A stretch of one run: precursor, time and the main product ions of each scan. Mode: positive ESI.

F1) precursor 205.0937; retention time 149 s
[125.033=3.5 | 140.044=4.5 | 160.055=3.6 | 161.064=16.7 | 170.965=2.6 | 171.069=2.2 | 172.062=3.0 | 181.035=1.9 | 182.059=2.5 | 183.079=14.7 | 188.982=2.6 | 189.049=2.0 | 194.908=2.7 | 196.098=1.3 | 199.007=1.7 | 201.944=3.5 | 205.092=100.0]

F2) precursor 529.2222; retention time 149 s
[175.030=2.3 | 192.076=1.5 | 201.047=2.4 | 207.061=1.7 | 219.057=4.7 | 230.932=1.4 | 231.061=1.9 | 233.072=2.9 | 263.079=7.7 | 271.929=1.4 | 307.104=9.2 | 351.131=5.2 | 352.120=1.5 | 380.302=1.5 | 380.857=1.7 | 391.352=1.4 | 395.155=4.6 | 396.195=1.4 | 439.183=12.2 | 440.204=2.5 | 441.186=1.6 | 483.211=100.0 | 484.035=1.5 | 484.216=24.1 | 485.223=4.7 | 492.474=1.5 | 501.558=1.4 | 507.522=1.5]

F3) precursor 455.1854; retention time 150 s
[175.117=21.8 | 184.945=21.5 | 233.076=22.0 | 237.059=19.0 | 280.921=27.2 | 288.902=25.5 | 294.827=24.8 | 317.168=21.3 | 325.144=19.4 | 325.271=20.4 | 329.900=31.2 | 332.858=23.2 | 351.356=27.4 | 352.859=22.0 | 380.855=30.7 | 389.847=25.5 | 390.178=27.6 | 395.824=19.9 | 401.177=26.9 | 409.172=100.0 | 410.179=30.9 | 417.954=20.6 | 420.825=26.9 | 423.966=27.4 | 429.348=29.3 | 435.853=25.5 | 436.167=18.7 | 452.876=19.2]

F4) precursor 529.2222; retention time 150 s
[189.045=6.1 | 191.042=2.0 | 193.041=2.3 | 233.073=4.7 | 251.079=3.3 | 263.079=6.0 | 264.084=2.1 | 277.099=4.0 | 289.103=2.6 | 307.103=4.1 | 308.107=3.3 | 333.126=2.6 | 340.930=2.5 | 351.134=7.9 | 352.131=2.8 | 361.805=1.9 | 368.877=1.9 | 439.183=16.1 | 440.190=2.7 | 473.558=1.9 | 482.459=2.0 | 483.211=100.0 | 484.215=23.9 | 485.211=4.2 | 486.160=2.3 | 486.212=2.9 | 498.503=4.6 | 507.497=4.0]

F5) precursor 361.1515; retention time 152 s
[90.057=1.0 | 193.946=1.9 | 199.033=1.1 | 204.039=0.9 | 218.886=1.5 | 223.943=1.4 | 226.899=1.1 | 227.895=1.0 | 262.098=0.9 | 274.836=1.0 | 276.113=1.1 | 281.865=1.4 | 300.890=1.1 | 302.876=1.8 | 303.142=2.3 | 303.218=1.1 | 304.146=2.2 | 307.903=1.2 | 314.883=0.9 | 321.219=1.0 | 322.041=1.1 | 336.884=1.1 | 338.907=1.7 | 339.919=1.2 | 343.133=2.0 | 356.913=0.9 | 359.216=1.1 | 361.147=100.0]

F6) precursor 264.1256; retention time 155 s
[139.055=0.7 | 154.058=0.6 | 163.033=0.5 | 167.064=0.6 | 175.028=0.9 | 176.070=1.8 | 182.086=0.6 | 189.042=1.2 | 189.078=1.0 | 198.085=1.5 | 207.055=1.0 | 211.092=1.1 | 219.053=1.2 | 220.096=4.9 | 233.071=1.0 | 237.066=0.7 | 242.109=10.3 | 264.123=100.0]

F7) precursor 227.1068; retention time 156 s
[149.008=1.2 | 153.108=1.1 | 161.063=3.7 | 162.046=1.5 | 163.023=1.3 | 183.078=8.5 | 184.971=1.1 | 187.030=2.6 | 189.044=3.8 | 191.044=1.2 | 205.092=19.8 | 207.054=3.8 | 219.080=1.4 | 225.062=2.1 | 227.103=100.0]

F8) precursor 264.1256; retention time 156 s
[117.931=0.6 | 132.035=0.6 | 152.059=2.4 | 154.054=2.3 | 167.064=2.5 | 174.074=2.4 | 176.069=1.5 | 189.047=2.5 | 189.075=2.5 | 189.143=0.6 | 196.088=2.0 | 198.083=2.8 | 205.084=1.0 | 207.055=1.7 | 211.092=0.8 | 219.056=1.0 | 220.097=3.0 | 230.931=0.6 | 233.070=1.8 | 233.106=1.6 | 234.909=0.7 | 242.109=12.2 | 243.113=1.1 | 245.083=0.5 | 248.922=0.5 | 264.123=100.0]

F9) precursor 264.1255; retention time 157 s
[123.039=1.0 | 139.049=0.8 | 145.022=0.9 | 145.052=1.9 | 152.060=2.3 | 153.064=0.9 | 154.058=1.3 | 161.066=3.3 | 167.065=23.9 | 174.072=9.2 | 175.076=0.7 | 183.077=1.8 | 189.078=14.0 | 190.080=1.3 | 192.134=0.8 | 196.082=3.1 | 197.093=0.8 | 198.092=0.9 | 204.098=0.8 | 207.056=0.9 | 211.092=1.6 | 221.919=0.8 | 233.069=2.1 | 233.111=0.8 | 235.081=0.7 | 237.070=0.8 | 242.110=5.0 | 264.122=100.0]

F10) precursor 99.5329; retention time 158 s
[79.019=15.8 | 88.023=42.4 | 97.007=9.3 | 97.028=100.0]

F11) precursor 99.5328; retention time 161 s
[79.019=100.0 | 82.015=65.4 | 90.527=10.0]

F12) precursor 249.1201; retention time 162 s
[152.060=0.6 | 161.064=3.6 | 174.075=1.1 | 183.078=6.8 | 189.044=3.0 | 193.068=0.5 | 196.085=1.2 | 205.091=5.2 | 207.055=2.3 | 218.097=0.7 | 225.064=0.6 | 227.105=18.3 | 233.070=2.6 | 249.118=100.0]

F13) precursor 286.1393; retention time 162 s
[79.021=0.9 | 109.039=0.9 | 133.051=1.0 | 145.049=1.5 | 152.058=2.8 | 156.011=7.7 | 161.064=1.8 | 167.066=3.0 | 174.068=1.6 | 175.027=0.9 | 176.067=0.9 | 189.044=3.0 | 189.081=3.0 | 196.086=2.5 | 202.083=1.0 | 207.062=1.2 | 211.092=4.8 | 219.051=1.1 | 220.098=1.9 | 233.068=1.1 | 233.106=2.3 | 235.092=1.4 | 242.114=1.1 | 251.082=2.1 | 263.083=2.3 | 264.124=17.7 | 277.093=1.4 | 286.135=100.0]

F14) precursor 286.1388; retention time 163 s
[92.051=1.7 | 125.062=1.2 | 149.013=1.3 | 152.059=5.3 | 156.014=15.7 | 157.013=2.0 | 161.067=1.3 | 167.024=1.2 | 167.064=12.0 | 174.074=8.8 | 183.081=2.0 | 189.043=4.9 | 189.078=19.8 | 196.084=4.4 | 197.086=1.2 | 198.088=1.7 | 207.052=1.3 | 211.091=7.6 | 218.104=1.7 | 223.881=1.3 | 225.066=1.4 | 233.072=2.1 | 233.101=1.6 | 251.079=1.7 | 252.083=1.3 | 264.124=9.3 | 282.206=1.4 | 286.137=100.0]

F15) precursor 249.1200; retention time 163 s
[129.071=31.0 | 148.942=45.9 | 155.917=22.6 | 157.045=26.3 | 158.932=28.1 | 161.096=36.5 | 186.920=24.8 | 187.074=19.0 | 189.049=19.0 | 194.909=43.4 | 196.091=40.5 | 213.923=31.4 | 214.914=21.9 | 216.075=33.6 | 221.927=35.4 | 222.036=19.0 | 222.944=25.2 | 227.104=100.0 | 228.107=32.5 | 230.922=7.7 | 231.080=49.2 | 232.103=37.2 | 232.960=28.1 | 233.069=33.9 | 238.044=42.3 | 238.104=14.2]

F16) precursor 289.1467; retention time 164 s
[102.091=4.3 | 125.050=4.4 | 132.041=5.5 | 133.083=4.6 | 142.058=5.3 | 154.056=4.8 | 154.124=4.2 | 156.009=4.3 | 157.076=5.4 | 159.012=3.6 | 184.967=3.9 | 191.072=5.0 | 192.113=4.1 | 192.914=8.1 | 204.099=4.7 | 221.931=4.7 | 222.924=4.5 | 235.116=3.9 | 239.900=4.1 | 241.123=3.9 | 243.906=5.5 | 252.906=3.6 | 256.909=8.4 | 264.907=4.3 | 279.936=4.2 | 280.917=5.7 | 287.130=5.2 | 289.144=100.0]

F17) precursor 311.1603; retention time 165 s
[133.084=2.1 | 157.087=1.4 | 173.085=1.3 | 176.070=1.3 | 181.054=3.3 | 191.048=2.2 | 193.068=2.4 | 199.077=1.2 | 219.079=1.6 | 219.105=1.7 | 221.097=1.2 | 222.089=2.0 | 226.105=1.4 | 244.102=1.3 | 248.117=1.8 | 251.913=1.3 | 255.124=1.6 | 257.132=1.4 | 258.118=1.3 | 263.116=1.5 | 267.077=1.3 | 276.910=3.6 | 293.900=1.3 | 294.914=2.2 | 301.159=2.1 | 303.250=1.5 | 309.148=21.3 | 311.157=100.0]

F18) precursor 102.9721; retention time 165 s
[79.019=38.6 | 84.959=100.0 | 88.024=20.4 | 91.023=22.3]

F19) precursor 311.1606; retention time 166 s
[91.067=2.2 | 120.084=2.0 | 145.019=2.9 | 145.087=2.1 | 175.062=2.1 | 189.066=2.9 | 190.079=2.7 | 193.063=6.1 | 211.054=2.1 | 219.087=2.4 | 233.068=2.3 | 240.886=2.2 | 246.083=2.0 | 246.878=2.0 | 256.117=2.1 | 257.133=2.4 | 261.071=2.0 | 265.120=2.5 | 270.137=2.9 | 272.993=2.4 | 276.913=3.3 | 287.135=2.3 | 290.092=2.8 | 290.914=4.8 | 293.971=2.0 | 294.920=8.8 | 309.151=17.1 | 311.158=100.0]

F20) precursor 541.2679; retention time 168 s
[175.936=3.8 | 258.096=4.9 | 272.925=3.5 | 314.869=3.7 | 328.053=4.4 | 351.365=3.8 | 360.812=4.7 | 403.204=4.8 | 415.858=4.2 | 419.085=4.5 | 419.843=3.8 | 438.841=3.7 | 446.861=7.0 | 455.196=3.8 | 455.406=4.1 | 469.486=3.7 | 470.807=4.1 | 481.263=13.7 | 482.261=4.0 | 494.852=3.5 | 498.493=3.8 | 498.989=5.1 | 507.511=6.2 | 530.179=5.0 | 539.204=3.8 | 539.269=100.0 | 539.359=3.7 | 541.265=76.6]

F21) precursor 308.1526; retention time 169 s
[133.088=6.6 | 163.033=5.4 | 177.114=3.7 | 189.079=17.7 | 196.086=8.3 | 198.089=4.1 | 202.091=5.1 | 205.091=3.4 | 207.053=3.4 | 211.089=5.9 | 218.092=5.4 | 220.094=3.8 | 233.072=11.8 | 233.107=5.8 | 242.106=4.9 | 251.080=5.9 | 252.079=4.0 | 265.058=3.5 | 274.146=3.5 | 278.102=5.6 | 278.929=5.0 | 279.926=3.4 | 287.932=3.5 | 290.894=3.5 | 297.906=3.9 | 298.919=4.8 | 305.197=3.4 | 308.150=100.0]

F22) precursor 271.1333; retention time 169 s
[152.957=6.5 | 164.996=8.3 | 183.070=7.7 | 198.932=24.0 | 198.993=6.3 | 205.197=5.9 | 216.940=15.8 | 217.943=5.9 | 218.095=10.7 | 218.939=6.5 | 226.968=6.4 | 227.105=10.2 | 234.953=64.4 | 236.948=6.4 | 241.930=6.3 | 249.117=16.0 | 250.115=10.9 | 250.149=7.0 | 251.080=11.8 | 252.959=53.2 | 253.919=6.2 | 253.964=7.5 | 254.964=14.2 | 256.151=7.0 | 259.069=8.0 | 261.909=8.3 | 269.152=6.1 | 271.130=100.0]

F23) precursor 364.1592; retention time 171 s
[89.062=1.7 | 98.979=2.2 | 109.101=1.7 | 169.047=2.2 | 215.054=1.8 | 225.060=3.8 | 233.071=9.0 | 243.865=2.3 | 247.096=1.6 | 251.077=2.5 | 253.877=2.0 | 263.084=3.9 | 270.964=2.7 | 277.098=6.1 | 289.095=2.1 | 305.098=6.2 | 307.103=3.5 | 314.104=1.9 | 315.091=1.9 | 319.135=4.1 | 333.115=3.2 | 333.165=3.5 | 341.154=100.0 | 341.654=32.7 | 342.156=6.5 | 343.144=2.0 | 351.154=2.0 | 353.881=2.3]

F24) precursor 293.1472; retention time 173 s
[89.062=6.8 | 133.086=13.3 | 145.017=10.4 | 161.066=11.9 | 166.087=6.9 | 174.070=6.9 | 181.051=8.1 | 189.041=8.7 | 193.066=12.1 | 196.089=9.3 | 205.094=24.6 | 207.054=24.8 | 214.028=6.7 | 219.062=8.2 | 227.104=42.3 | 233.071=20.5 | 240.112=14.3 | 241.119=8.8 | 251.076=27.8 | 252.095=6.7 | 252.944=6.5 | 260.922=8.7 | 270.975=8.6 | 271.130=100.0 | 272.132=6.9 | 274.899=6.6 | 277.097=35.3 | 277.149=6.7]

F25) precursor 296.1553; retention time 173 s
[95.065=5.8 | 110.042=3.6 | 136.009=3.8 | 176.073=5.0 | 179.136=5.1 | 185.098=4.8 | 187.067=4.2 | 209.071=3.6 | 224.858=3.6 | 227.060=6.3 | 230.931=5.4 | 231.012=3.3 | 237.065=5.4 | 241.015=6.6 | 242.142=4.2 | 244.112=6.4 | 248.937=7.8 | 248.984=4.8 | 258.896=4.4 | 258.934=4.8 | 266.947=3.8 | 273.129=10.7 | 276.922=3.6 | 281.089=2.8 | 287.068=6.5 | 294.147=11.1 | 294.228=5.4 | 296.151=100.0]

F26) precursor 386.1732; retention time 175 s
[146.046=2.2 | 189.045=6.9 | 207.050=2.8 | 225.065=2.1 | 232.861=2.4 | 233.070=9.7 | 243.869=2.4 | 251.085=2.6 | 252.089=3.4 | 259.091=2.6 | 274.892=2.6 | 277.090=6.2 | 289.099=2.2 | 299.905=2.6 | 307.105=8.5 | 316.843=2.1 | 319.133=2.1 | 326.830=2.7 | 333.116=2.2 | 341.154=4.0 | 352.180=2.7 | 355.182=2.8 | 363.167=100.0 | 363.670=34.2 | 364.170=19.7 | 365.152=4.0 | 368.896=3.0 | 377.143=2.3]

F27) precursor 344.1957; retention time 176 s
[89.060=87.0 | 101.020=23.8 | 107.072=40.3 | 133.086=100.0 | 134.088=19.4 | 150.076=26.3 | 172.088=37.8 | 173.050=21.5 | 177.108=19.9 | 181.056=32.0 | 182.083=28.6 | 189.115=29.7 | 203.109=24.7 | 219.084=22.4 | 221.139=29.3 | 221.166=25.9 | 255.142=32.5 | 262.134=19.7 | 302.165=22.4 | 305.153=29.7 | 305.677=26.8 | 312.871=24.5 | 317.157=48.3 | 321.886=24.0 | 322.177=22.7 | 329.994=27.9 | 331.196=36.4 | 344.191=45.3]

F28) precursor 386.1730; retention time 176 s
[133.085=5.7 | 163.024=8.0 | 189.041=8.2 | 217.135=5.2 | 233.073=18.3 | 263.169=4.9 | 266.845=4.7 | 307.109=5.0 | 307.123=5.3 | 314.848=15.4 | 319.142=7.4 | 321.379=5.2 | 328.156=5.3 | 334.857=8.4 | 336.888=6.3 | 337.141=5.9 | 338.892=7.7 | 339.928=7.0 | 341.178=5.2 | 352.675=5.7 | 359.248=4.9 | 363.165=100.0 | 363.666=37.8 | 365.381=5.2 | 367.377=7.7 | 368.874=9.0 | 370.878=5.3 | 379.186=6.3]

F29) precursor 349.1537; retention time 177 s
[86.099=4.7 | 120.083=5.9 | 121.102=4.3 | 145.021=10.2 | 189.045=7.1 | 207.055=8.9 | 219.113=6.6 | 225.066=10.2 | 229.143=51.3 | 233.070=12.0 | 251.080=29.6 | 259.902=5.1 | 269.916=5.7 | 277.099=21.7 | 286.920=4.9 | 299.084=5.0 | 303.113=5.3 | 304.131=5.0 | 320.819=4.7 | 321.125=9.4 | 326.149=100.0 | 326.651=43.5 | 327.143=4.9 | 327.653=9.5 | 347.056=4.9 | 347.139=5.2 | 347.202=6.7 | 347.230=4.9]

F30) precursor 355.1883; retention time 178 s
[89.058=52.3 | 114.088=13.4 | 133.087=100.0 | 145.088=52.1 | 156.102=12.8 | 161.101=11.5 | 163.094=11.2 | 177.112=61.8 | 178.115=11.4 | 183.111=12.2 | 189.115=11.4 | 192.123=11.5 | 195.123=33.7 | 197.126=12.4 | 207.121=18.6 | 236.145=12.0 | 239.144=29.5 | 257.111=11.4 | 262.169=11.2 | 272.890=16.0 | 283.176=20.5 | 308.906=21.5 | 313.181=11.6 | 327.209=16.1 | 338.909=16.7 | 353.182=11.4 | 353.316=11.7 | 355.184=62.6]

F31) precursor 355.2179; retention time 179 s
[80.056=7.3 | 89.060=85.4 | 101.060=29.5 | 119.071=10.9 | 133.086=100.0 | 145.086=23.9 | 151.098=6.5 | 177.111=34.2 | 189.107=13.1 | 192.119=7.2 | 195.121=19.8 | 214.077=7.0 | 215.136=6.6 | 221.136=9.9 | 221.174=6.4 | 225.095=6.4 | 239.151=8.8 | 246.937=6.4 | 257.048=8.7 | 258.157=15.5 | 261.117=6.5 | 283.179=9.3 | 295.168=7.7 | 309.085=12.5 | 312.095=7.0 | 326.927=10.3 | 339.207=12.5 | 353.276=6.4]

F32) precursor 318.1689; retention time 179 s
[143.003=58.4 | 157.090=37.6 | 174.970=28.8 | 182.054=98.4 | 185.120=41.6 | 189.011=68.8 | 205.928=79.2 | 206.086=18.4 | 232.940=52.8 | 239.876=75.2 | 240.088=53.6 | 241.020=64.0 | 241.938=64.8 | 257.887=77.6 | 260.922=72.0 | 264.906=56.0 | 269.934=90.3 | 276.915=72.0 | 281.895=28.8 | 283.844=26.4 | 295.054=65.6 | 298.717=25.6 | 299.120=100.0 | 299.902=95.2 | 301.066=59.2 | 301.175=53.6 | 303.202=46.4 | 313.058=68.8]

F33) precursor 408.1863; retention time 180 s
[95.087=11.4 | 189.040=11.9 | 189.904=12.1 | 205.913=19.2 | 211.089=11.9 | 233.067=15.4 | 241.938=20.6 | 251.082=13.2 | 277.095=20.8 | 278.117=12.3 | 287.039=11.9 | 296.852=15.8 | 314.859=13.1 | 334.857=14.4 | 337.377=13.2 | 351.373=12.0 | 351.949=12.5 | 359.139=16.0 | 360.872=29.2 | 363.156=29.0 | 365.859=12.9 | 370.883=15.4 | 378.907=12.1 | 385.179=100.0 | 385.453=12.8 | 385.682=63.0 | 388.892=17.5 | 400.861=17.3]

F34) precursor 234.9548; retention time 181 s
[147.034=9.5 | 151.111=8.6 | 155.919=10.4 | 163.030=9.4 | 198.935=9.7 | 208.926=8.3 | 209.079=2.8 | 209.954=11.8 | 216.938=15.5 | 217.941=4.7 | 218.937=4.4 | 219.054=24.8 | 234.952=100.0]

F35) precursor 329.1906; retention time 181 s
[89.059=100.0 | 90.057=5.7 | 107.075=7.1 | 117.088=7.0 | 131.068=6.8 | 133.087=41.4 | 167.096=7.6 | 177.114=22.0 | 188.105=13.4 | 189.097=7.6 | 202.118=6.7 | 209.068=5.9 | 210.110=6.7 | 221.141=5.7 | 239.147=6.2 | 254.141=6.1 | 255.105=6.6 | 261.130=6.3 | 283.172=21.9 | 289.117=5.8 | 292.911=7.6 | 294.918=11.2 | 295.912=12.8 | 300.182=6.5 | 312.929=16.0 | 320.935=6.3]

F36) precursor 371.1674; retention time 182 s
[163.029=4.7 | 189.042=12.4 | 196.081=4.1 | 207.055=15.8 | 211.102=3.5 | 225.064=4.5 | 233.069=19.3 | 234.070=5.4 | 251.082=19.1 | 252.082=3.6 | 277.096=15.5 | 281.904=3.6 | 303.119=6.8 | 321.121=6.0 | 321.331=3.9 | 323.869=3.9 | 326.148=4.5 | 337.171=11.3 | 337.678=6.5 | 348.160=100.0 | 348.659=22.9 | 348.864=3.8 | 349.166=5.2 | 350.125=4.2 | 350.154=5.6 | 359.890=3.9 | 360.159=3.9 | 365.139=5.4]

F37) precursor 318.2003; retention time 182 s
[89.060=69.7 | 102.065=16.3 | 124.082=14.8 | 133.085=93.9 | 134.089=17.0 | 146.090=13.8 | 155.097=18.2 | 167.072=22.2 | 177.113=100.0 | 181.016=18.0 | 195.059=14.5 | 209.066=16.3 | 216.066=16.8 | 222.072=17.0 | 230.925=15.1 | 240.086=51.0 | 248.937=13.5 | 249.897=14.0 | 251.918=14.1 | 259.054=14.6 | 261.047=16.5 | 262.985=13.5 | 267.052=23.3 | 278.919=28.6 | 297.101=26.1 | 299.084=19.6 | 307.104=15.4 | 308.914=20.7]

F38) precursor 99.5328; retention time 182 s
[79.022=22.5 | 85.059=24.9 | 87.003=20.6 | 88.023=59.1 | 89.029=37.7 | 97.029=100.0]

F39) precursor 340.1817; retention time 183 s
[158.118=4.1 | 176.047=2.6 | 181.053=4.0 | 197.007=4.7 | 207.050=3.1 | 245.066=4.7 | 254.878=5.3 | 263.881=3.9 | 267.094=4.4 | 274.916=3.5 | 277.965=1.7 | 278.108=3.9 | 279.113=3.4 | 280.060=4.1 | 287.082=3.2 | 301.068=3.1 | 302.891=3.3 | 309.314=1.7 | 309.916=4.5 | 312.879=7.0 | 319.086=2.0 | 319.390=5.9 | 321.891=5.2 | 326.859=3.1 | 338.112=2.7 | 338.175=4.7 | 338.672=4.8 | 340.178=100.0]

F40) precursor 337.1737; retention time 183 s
[177.119=22.5 | 189.059=16.7 | 201.069=11.2 | 204.883=18.8 | 223.914=24.3 | 233.067=15.8 | 239.130=15.8 | 240.885=39.3 | 245.855=16.3 | 251.908=23.0 | 265.123=12.1 | 289.916=19.9 | 293.100=19.2 | 294.185=19.9 | 301.360=23.9 | 302.902=13.8 | 308.906=16.1 | 310.889=18.8 | 310.925=11.8 | 311.885=25.7 | 316.898=14.7 | 318.936=15.8 | 320.895=18.5 | 327.081=27.9 | 327.879=19.4 | 329.185=42.0 | 335.235=11.8 | 337.171=100.0]

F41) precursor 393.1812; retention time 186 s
[174.072=7.0 | 189.044=19.0 | 207.056=8.5 | 225.063=8.0 | 233.072=19.8 | 234.072=8.0 | 251.079=32.8 | 252.082=5.3 | 257.894=4.7 | 277.100=19.9 | 278.098=4.6 | 279.091=4.8 | 303.106=8.3 | 321.123=10.8 | 323.894=4.6 | 326.143=8.4 | 331.956=5.2 | 332.934=5.7 | 347.137=6.1 | 354.883=8.5 | 359.182=10.5 | 370.173=100.0 | 370.679=51.3 | 371.174=9.4 | 371.682=10.0 | 372.170=5.8 | 373.887=6.5 | 375.209=5.2]

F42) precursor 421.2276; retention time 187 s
[79.055=4.0 | 89.058=6.8 | 133.089=10.2 | 167.068=3.7 | 172.087=3.6 | 175.039=3.9 | 217.082=3.5 | 218.108=4.1 | 225.124=3.5 | 227.111=3.9 | 266.866=3.7 | 269.927=3.4 | 305.169=4.6 | 317.001=3.5 | 354.864=5.1 | 359.151=5.2 | 384.867=3.9 | 387.174=5.4 | 389.294=3.6 | 394.187=3.9 | 397.155=4.5 | 400.852=3.8 | 410.226=5.9 | 418.716=9.1 | 418.744=6.5 | 419.157=3.5 | 419.216=7.3 | 421.223=100.0]

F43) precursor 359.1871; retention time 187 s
[89.059=9.5 | 161.062=7.0 | 167.070=6.4 | 171.055=5.5 | 177.112=25.3 | 189.053=7.0 | 200.190=5.2 | 221.137=5.7 | 227.057=5.5 | 227.176=8.1 | 234.072=6.4 | 240.110=7.2 | 244.907=6.6 | 245.077=7.0 | 250.122=5.9 | 253.923=7.1 | 254.070=5.8 | 262.874=7.5 | 262.918=12.9 | 330.066=5.8 | 330.110=5.5 | 332.884=5.2 | 337.168=14.0 | 338.910=5.2 | 346.890=5.6 | 351.220=6.0 | 351.720=6.0 | 359.183=100.0]

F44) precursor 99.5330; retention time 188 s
[79.017=18.5 | 81.011=23.3 | 87.003=20.9 | 88.024=100.0 | 91.028=31.2 | 97.015=31.9]

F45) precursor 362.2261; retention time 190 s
[87.047=14.0 | 89.061=100.0 | 107.072=13.5 | 111.073=15.7 | 124.082=15.2 | 131.072=15.3 | 133.086=97.8 | 134.093=10.8 | 141.098=8.1 | 164.106=9.3 | 176.106=8.3 | 176.119=8.0 | 176.143=7.9 | 177.111=80.1 | 187.147=11.8 | 199.123=8.9 | 221.137=18.2 | 239.150=9.3 | 240.105=11.9 | 242.153=8.7 | 283.170=11.6 | 303.032=9.8 | 334.085=10.2 | 335.881=12.8 | 340.998=7.7 | 342.913=8.8 | 356.210=10.4 | 360.249=7.7]

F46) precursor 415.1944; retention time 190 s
[163.030=4.6 | 205.036=6.4 | 207.054=7.7 | 233.071=22.9 | 251.084=12.7 | 275.868=5.1 | 277.097=22.0 | 303.115=3.9 | 305.731=4.1 | 306.076=5.3 | 321.122=7.7 | 326.146=5.3 | 328.144=4.3 | 332.858=4.4 | 349.181=4.2 | 350.870=5.9 | 356.909=3.9 | 368.877=7.2 | 369.389=4.1 | 370.119=3.8 | 370.171=8.0 | 381.200=20.1 | 381.700=4.0 | 382.703=4.5 | 392.190=100.0 | 392.688=28.8 | 393.187=12.7 | 397.148=4.8]

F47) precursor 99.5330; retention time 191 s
[88.024=100.0 | 91.022=5.1 | 97.028=45.8 | 98.025=21.9]

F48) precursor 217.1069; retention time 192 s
[115.007=3.4 | 157.084=10.5 | 157.135=4.1 | 176.980=3.5 | 181.915=2.8 | 188.978=3.6 | 191.064=4.3 | 210.951=5.1 | 217.105=100.0]

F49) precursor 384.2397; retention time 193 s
[80.055=2.3 | 87.045=5.0 | 89.060=66.6 | 97.070=2.7 | 102.067=4.4 | 107.070=3.8 | 111.073=2.8 | 131.070=5.6 | 133.087=100.0 | 134.090=11.5 | 141.063=2.5 | 155.101=6.7 | 164.107=5.8 | 177.111=57.0 | 178.115=4.7 | 195.121=6.1 | 199.128=10.9 | 200.134=3.2 | 221.139=11.0 | 223.169=2.4 | 239.150=6.3 | 265.167=11.4 | 283.145=3.0 | 283.183=4.5 | 323.863=2.4 | 327.205=5.1 | 332.891=4.2 | 353.221=6.7]

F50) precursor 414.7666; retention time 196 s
[87.043=4.5 | 89.060=63.7 | 131.074=4.7 | 133.087=100.0 | 134.089=5.7 | 144.077=11.4 | 166.090=20.0 | 175.092=5.4 | 175.110=2.9 | 177.113=34.1 | 178.117=2.9 | 188.102=16.5 | 199.127=4.4 | 210.115=18.1 | 217.104=4.0 | 221.137=15.9 | 232.130=6.7 | 233.075=3.2 | 239.148=5.5 | 243.154=5.2 | 254.146=4.8 | 265.164=6.3 | 276.155=4.4 | 283.175=12.4 | 327.202=8.8 | 371.228=4.0 | 397.244=3.4 | 406.250=12.4]

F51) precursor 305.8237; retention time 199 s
[131.066=2.1 | 154.054=2.0 | 163.026=3.8 | 174.070=4.0 | 183.077=2.4 | 189.046=5.1 | 196.085=3.6 | 197.086=4.0 | 207.056=5.3 | 218.102=6.7 | 220.097=2.8 | 225.067=3.9 | 230.054=1.9 | 233.069=14.7 | 234.075=2.1 | 240.110=4.5 | 251.081=12.2 | 263.091=2.9 | 263.110=2.4 | 268.928=1.9 | 271.134=2.0 | 277.097=12.2 | 284.139=4.5 | 303.112=6.8 | 305.820=100.0]

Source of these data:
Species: Homo sapiens
Instrument: maXis
Method: C18 reverse phase, ESI positive, maXis
Clinical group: healthy
Extract: ethanol-water 1:1
Material: facial skin swab
Dataset: Shiseido skin samples
